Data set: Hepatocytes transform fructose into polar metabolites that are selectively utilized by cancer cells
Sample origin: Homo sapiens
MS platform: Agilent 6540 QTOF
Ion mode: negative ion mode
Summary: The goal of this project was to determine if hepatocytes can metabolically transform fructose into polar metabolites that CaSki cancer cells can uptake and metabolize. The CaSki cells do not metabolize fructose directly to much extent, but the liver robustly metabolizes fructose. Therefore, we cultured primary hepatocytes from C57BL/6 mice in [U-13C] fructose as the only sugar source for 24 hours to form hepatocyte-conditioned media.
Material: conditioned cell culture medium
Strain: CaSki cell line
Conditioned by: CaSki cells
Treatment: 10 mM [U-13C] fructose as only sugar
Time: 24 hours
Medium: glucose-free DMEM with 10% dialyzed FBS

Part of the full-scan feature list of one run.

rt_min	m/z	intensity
9.87	330.911	7.6e2
9.87	203.065	7.2e2
9.87	340.988	5.6e2
9.89	199.972	1.8e3
9.89	205.073	9.2e2
9.89	241.000	7.3e2
9.89	242.058	6.9e2
9.89	325.188	5.9e2
9.91	172.963	1.8e3
9.91	194.992	1.6e3
9.91	350.923	1.2e3
9.91	73.027	7.6e2
9.91	215.048	6.8e2
9.91	134.868	6.4e2
9.91	160.026	5.7e2
9.91	212.918	5.4e2
9.92	189.040	1.3e3
9.92	235.958	1.2e3
9.92	438.969	9.9e2
9.92	175.962	6.6e2
9.92	236.941	5.9e2
9.92	544.963	5.5e2
9.94	252.935	5.9e2
9.96	234.926	8.7e2
9.96	120.031	7.1e2
9.96	372.972	6.6e2
9.96	121.029	6.1e2
9.96	239.141	5.5e2
9.97	118.024	1.7e3
9.97	59.014	1.6e3
9.97	208.031	1.5e3
9.97	194.908	8.2e2
9.97	200.020	6.6e2
9.97	461.902	6.2e2
9.99	178.843	7.1e2
10.01	349.188	1.5e3
10.01	982.012	8.8e2
10.01	338.975	8.5e2
10.04	318.982	8.0e2
10.04	340.992	5.9e2
10.06	131.084	1.8e3
10.06	426.841	5.5e2
10.07	390.989	7.0e2
10.07	174.900	6.7e2
10.09	194.991	1.7e3
10.09	253.035	1.5e3
10.09	257.939	6.5e2
10.12	182.994	8.7e2
10.12	229.003	7.5e2
10.14	105.038	1.3e3
10.14	342.965	7.5e2
10.14	313.024	7.0e2
10.14	372.972	6.4e2
10.16	227.000	1.7e3
10.16	335.002	1.2e3
10.16	57.034	9.8e2
10.16	241.009	9.0e2
10.16	322.983	7.7e2
10.16	343.978	7.7e2
10.16	410.970	7.1e2
10.17	332.997	1.2e3
10.17	242.995	7.0e2
10.17	334.001	5.9e2
10.17	58.035	5.8e2
10.19	174.039	6.8e2
10.21	346.986	9.7e2
10.21	229.007	8.2e2
10.22	173.003	7.2e2
10.24	280.987	1.2e3
10.24	58.031	7.1e2
10.26	210.984	7.4e2
10.26	246.015	6.0e2
10.27	241.011	1.6e3
10.27	190.025	9.0e2
10.27	180.997	7.9e2
10.31	230.996	1.8e3
10.31	119.002	8.4e2
10.31	544.966	5.5e2
10.31	168.999	5.4e2
10.32	158.994	8.3e2
10.32	178.843	5.4e2
10.34	236.025	1.3e3
10.36	483.114	1.2e3
10.36	165.031	8.3e2
10.36	227.002	8.0e2
10.36	161.043	6.6e2
10.37	78.961	1.3e3
10.37	186.967	9.2e2
10.37	242.999	8.7e2
10.37	282.990	6.1e2
10.37	185.083	5.7e2
10.39	196.940	1.8e3
10.39	280.989	1.2e3
10.39	106.006	9.9e2
10.41	272.936	1.9e3
10.41	60.995	1.3e3
10.41	330.908	1.2e3
10.41	488.965	8.4e2
10.41	470.883	7.7e2
10.41	178.954	6.6e2
10.41	294.916	5.9e2
10.41	130.999	5.4e2
10.42	170.996	1.4e3
10.42	176.997	1.3e3
10.42	236.934	8.6e2
10.42	238.922	7.4e2
10.42	98.025	5.7e2
10.42	222.990	5.5e2
10.44	262.960	1.4e3
10.46	151.000	1.4e3
10.46	210.981	1.0e3
10.46	207.018	9.3e2
10.46	494.980	5.7e2
10.46	162.957	5.6e2
10.47	194.907	1.0e3
10.47	191.136	9.4e2
10.47	544.974	8.0e2
10.47	268.981	5.5e2
10.49	161.008	9.3e2
10.49	158.953	6.9e2
10.49	156.949	6.2e2
10.49	219.058	6.0e2
10.51	336.074	1.4e3
10.51	104.001	8.9e2
10.51	339.079	8.4e2
10.51	165.028	8.1e2
10.51	115.050	8.0e2
10.51	325.185	5.5e2
10.52	118.997	1.0e3
10.52	165.024	1.0e3
10.52	80.975	5.6e2
10.54	261.044	7.1e2
10.54	117.957	5.9e2
10.54	392.884	5.4e2
10.56	269.053	6.5e2
10.56	180.995	6.4e2
10.57	282.011	9.2e2
10.57	240.001	7.1e2
10.57	277.040	6.5e2
10.59	314.969	1.5e3
10.59	154.966	7.7e2
10.59	235.998	7.7e2
10.59	118.010	6.7e2
10.59	322.076	5.9e2
10.61	232.990	7.2e2
10.61	316.972	6.2e2
10.61	283.014	5.7e2
10.62	175.963	8.8e2
10.62	340.991	6.7e2
10.62	135.118	6.4e2
10.62	129.020	6.3e2
10.62	134.115	5.8e2
10.64	230.990	1.4e3
10.64	140.984	1.4e3
10.64	237.995	6.6e2
10.64	317.030	6.5e2
10.66	176.964	8.0e2
10.67	328.911	1.5e3
10.67	161.012	1.3e3
10.67	683.272	7.6e2
10.69	746.817	7.2e2
10.71	390.987	6.8e2
10.71	194.869	5.7e2
10.72	150.998	1.4e3
10.72	290.994	7.8e2
10.72	165.027	7.8e2
10.72	168.991	5.8e2
10.74	394.885	6.0e2
10.76	182.997	1.1e3
10.76	198.994	9.4e2
10.76	270.934	7.9e2
10.76	60.013	5.8e2
10.76	345.984	5.7e2
10.77	338.907	7.5e2
10.77	392.877	6.7e2
10.77	570.858	6.1e2
10.79	117.956	6.2e2
10.81	314.898	8.3e2
10.81	467.098	7.8e2
10.81	257.944	7.1e2
10.81	351.313	6.7e2
10.81	394.892	6.6e2
10.82	328.909	1.7e3
10.82	175.961	9.5e2
10.82	488.965	9.1e2
10.82	470.887	6.4e2
10.82	205.034	5.8e2
10.84	111.007	1.0e3
10.84	294.178	5.4e2
10.86	330.911	1.6e3
10.86	180.996	7.5e2
10.86	107.936	6.8e2
10.86	112.987	6.3e2
10.87	256.942	9.4e2
10.87	182.999	7.8e2
10.87	470.880	5.9e2
10.87	538.956	5.4e2
10.89	95.982	1.4e3
10.89	194.932	1.1e3
10.89	322.983	5.4e2
10.91	257.941	6.7e2
10.91	282.986	6.4e2
10.92	207.018	1.4e3
10.92	161.010	1.2e3
10.92	87.006	6.7e2
10.94	388.972	1.8e3
10.94	177.005	1.7e3
10.94	221.061	1.3e3
10.94	294.184	6.0e2
10.97	270.938	9.5e2
10.97	982.006	8.9e2
10.97	366.979	5.7e2
10.99	166.987	6.7e2
11.04	191.135	1.1e3
11.04	290.994	9.1e2
11.06	241.002	8.2e2
11.06	152.993	7.3e2
11.06	256.938	7.3e2
11.06	104.000	7.2e2
11.06	182.998	7.0e2
11.06	394.884	6.6e2
11.06	322.982	6.6e2
11.06	266.983	6.4e2
11.07	104.004	9.4e2
11.07	441.105	8.2e2
11.07	95.063	6.1e2
11.09	441.098	6.8e2
11.09	134.026	5.8e2
11.11	439.100	1.8e3
11.11	105.968	9.8e2
11.11	746.814	8.4e2
11.11	290.999	7.6e2
11.11	130.999	6.2e2
11.11	212.915	5.8e2
11.12	205.035	6.7e2
11.12	351.315	5.7e2
11.16	282.988	7.4e2
11.16	200.986	6.9e2
11.16	246.068	6.2e2
11.17	294.181	8.8e2
11.17	240.995	8.7e2
11.17	564.841	5.8e2
11.19	264.951	5.8e2
11.21	280.990	1.1e3
11.21	570.853	8.4e2
11.21	103.997	6.3e2
11.22	119.000	1.5e3
11.22	438.970	1.4e3
11.22	180.990	7.4e2
11.22	257.945	6.9e2
11.24	210.982	1.2e3
11.24	230.992	1.1e3
11.27	488.966	8.9e2
11.29	494.976	5.7e2
11.29	123.990	5.6e2
11.31	149.011	1.6e3
11.31	368.061	1.0e3
11.31	603.057	7.7e2
11.32	220.065	1.4e3
11.32	191.136	1.3e3
11.32	429.094	8.6e2
11.32	777.018	7.7e2
11.32	107.938	6.2e2
11.34	256.936	6.3e2
11.36	210.978	1.1e3
11.36	220.988	6.1e2
11.36	87.011	5.6e2
11.37	173.005	1.1e3
11.37	198.994	9.6e2
11.37	147.031	9.1e2
11.37	792.063	6.5e2
11.37	390.986	6.0e2
11.39	207.019	1.3e3
11.39	173.008	1.1e3
11.39	105.967	8.3e2
11.39	340.989	5.6e2
11.42	140.986	9.1e2
11.42	111.003	6.7e2
11.42	106.005	6.2e2
11.42	461.896	5.8e2
11.42	494.969	5.5e2
11.44	338.977	1.6e3
11.44	270.937	6.9e2
11.44	182.995	6.3e2
11.44	586.822	5.5e2
11.46	177.006	1.8e3
11.46	150.998	1.2e3
11.46	58.030	7.1e2
11.46	394.884	6.0e2
11.47	239.987	6.0e2
11.49	494.975	6.5e2
11.49	131.000	6.4e2
11.51	163.025	1.1e3
11.51	746.817	9.2e2
11.51	200.956	8.2e2
11.51	322.986	7.3e2
11.52	215.055	1.1e3
11.52	160.950	1.1e3
11.52	209.031	9.7e2
11.52	158.993	9.2e2
11.52	372.972	8.0e2
11.52	104.001	7.8e2
11.52	570.849	6.2e2
11.52	158.014	6.0e2
11.54	683.273	1.1e3
11.54	112.987	8.5e2
11.54	107.936	6.8e2
11.54	212.043	6.6e2
11.54	294.183	5.5e2
11.56	282.986	9.0e2
11.56	178.946	6.4e2
11.57	338.972	1.8e3
11.57	257.940	5.6e2
11.59	366.984	1.3e3
11.59	444.979	1.1e3
11.59	314.884	6.8e2
11.61	203.937	9.8e2
11.62	900.799	1.2e3
11.62	240.996	7.6e2
11.62	115.005	7.5e2
11.62	182.993	6.0e2
11.64	351.315	8.9e2
11.64	444.974	8.9e2
11.66	160.943	1.1e3
11.67	314.947	1.2e3
11.67	936.869	6.8e2
11.67	114.936	6.6e2
11.67	216.982	6.2e2
11.69	200.960	1.1e3
11.69	486.942	9.5e2
11.69	1112.838	6.6e2
11.71	212.915	7.4e2
11.72	1241.734	5.6e2
11.74	254.889	1.7e3
11.76	579.805	1.0e3
11.76	118.945	7.0e2
11.76	615.166	5.9e2
11.77	305.072	1.3e3
11.77	1142.765	1.0e3
11.77	590.802	9.8e2
11.77	564.840	9.4e2
11.77	216.932	7.6e2
11.77	592.796	7.4e2
11.77	226.876	6.2e2
11.77	789.114	5.9e2
11.77	1078.746	5.6e2
11.79	588.803	1.9e3
11.79	414.836	1.8e3
11.79	294.906	1.8e3
11.79	358.912	1.3e3
11.79	1406.710	1.3e3
11.79	787.119	1.1e3
11.79	79.958	1.0e3
11.79	709.121	8.4e2
11.79	314.883	7.7e2
11.79	306.077	7.6e2
11.79	1318.725	7.3e2
11.79	1252.728	7.0e2
11.79	536.935	6.6e2
11.79	114.937	6.5e2
11.79	982.014	6.4e2
11.79	205.915	6.2e2
11.79	294.186	5.6e2
11.81	470.871	1.7e3
11.81	97.961	1.5e3
11.81	198.927	1.3e3
11.81	374.881	1.3e3
11.81	1582.678	7.0e2
11.81	646.833	7.0e2
11.81	764.766	5.7e2
11.82	214.942	1.9e3
11.82	230.917	1.6e3
11.82	416.834	1.5e3
11.82	280.987	1.2e3
11.82	276.921	5.4e2
11.84	264.955	9.9e2
11.84	224.881	8.0e2
11.86	346.868	8.2e2
11.86	258.881	7.2e2
11.86	263.893	6.8e2
11.86	1288.795	6.3e2
11.87	200.956	1.7e3
11.87	388.876	1.4e3
11.87	180.993	9.6e2
11.87	129.021	9.1e2
11.87	1153.738	6.9e2
11.87	494.968	6.5e2
11.87	740.803	6.1e2
11.89	790.843	6.6e2
11.89	907.841	5.8e2
11.91	614.929	7.2e2
11.91	703.856	7.2e2
11.91	977.790	6.8e2
11.91	212.913	6.5e2
11.91	78.961	5.8e2
11.92	966.799	1.4e3
11.92	1112.838	8.2e2
11.92	282.989	7.9e2
11.94	314.952	1.7e3
11.94	488.967	8.7e2
